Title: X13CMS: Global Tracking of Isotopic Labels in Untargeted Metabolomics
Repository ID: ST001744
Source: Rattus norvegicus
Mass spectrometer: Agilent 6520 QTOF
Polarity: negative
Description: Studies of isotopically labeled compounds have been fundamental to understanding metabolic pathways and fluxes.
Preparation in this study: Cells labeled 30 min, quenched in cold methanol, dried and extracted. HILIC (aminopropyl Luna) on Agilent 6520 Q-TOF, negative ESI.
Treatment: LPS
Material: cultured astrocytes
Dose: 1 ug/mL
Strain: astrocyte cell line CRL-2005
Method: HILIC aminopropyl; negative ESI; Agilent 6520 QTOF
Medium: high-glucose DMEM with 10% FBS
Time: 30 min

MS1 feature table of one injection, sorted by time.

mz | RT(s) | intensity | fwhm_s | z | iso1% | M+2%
538.189 | 588 | 1.0e4 | 56 | - | - | -
373.150 | 588 | 4.3e3 | 10 | - | - | -
392.166 | 589 | 2.9e3 | 11 | - | - | -
377.146 | 590 | 5.1e3 | 77 | - | - | -
391.139 | 591 | 3.1e3 | 26 | - | - | -
422.183 | 591 | 3.1e3 | 10 | - | - | -
353.143 | 592 | 6.2e3 | 42 | - | - | -
435.139 | 592 | 5.7e3 | 71 | - | - | -
311.146 | 592 | 4.8e3 | 13 | - | - | -
258.073 | 593 | 4.6e3 | 87 | - | - | -
539.193 | 593 | 4.0e3 | 54 | - | - | -
250.076 | 594 | 2.7e3 | 20 | - | - | -
559.195 | 595 | 4.6e3 | 38 | - | - | -
476.174 | 596 | 7.4e3 | 65 | - | - | -
338.035 | 596 | 4.6e3 | 76 | - | - | -
262.076 | 596 | 3.4e3 | 12 | - | - | -
204.063 | 597 | 5.2e3 | 88 | - | - | -
448.146 | 598 | 3.9e3 | 71 | - | - | -
394.140 | 598 | 3.1e3 | 34 | - | - | -
247.084 | 598 | 5.5e3 | 22 | - | - | -
249.081 | 599 | 4.4e3 | 56 | - | - | -
498.284 | 600 | 2.7e3 | 31 | - | - | -
209.068 | 602 | 2.6e3 | 51 | - | - | -
281.146 | 603 | 7.7e3 | 45 | - | - | -
115.072 | 603 | 2.7e3 | 11 | - | - | -
354.126 | 605 | 4.5e3 | 88 | - | - | -
299.099 | 606 | 3.4e3 | 13 | - | - | -
215.100 | 606 | 3.2e3 | 24 | - | - | -
459.157 | 607 | 2.8e3 | 8 | - | - | -
323.106 | 607 | 2.8e3 | 40 | - | - | -
183.069 | 607 | 2.6e3 | 20 | - | - | -
247.079 | 608 | 6.2e3 | 16 | - | - | -
281.077 | 608 | 3.1e3 | 11 | - | - | -
247.083 | 609 | 5.6e3 | 19 | - | - | -
270.064 | 609 | 3.2e3 | 33 | - | - | -
394.137 | 610 | 2.8e3 | 12 | - | - | -
220.055 | 610 | 2.4e3 | 22 | - | - | -
262.080 | 612 | 3.1e3 | 9 | - | - | -
311.133 | 614 | 3.9e3 | 7 | - | - | -
247.161 | 614 | 2.9e3 | 12 | - | - | -
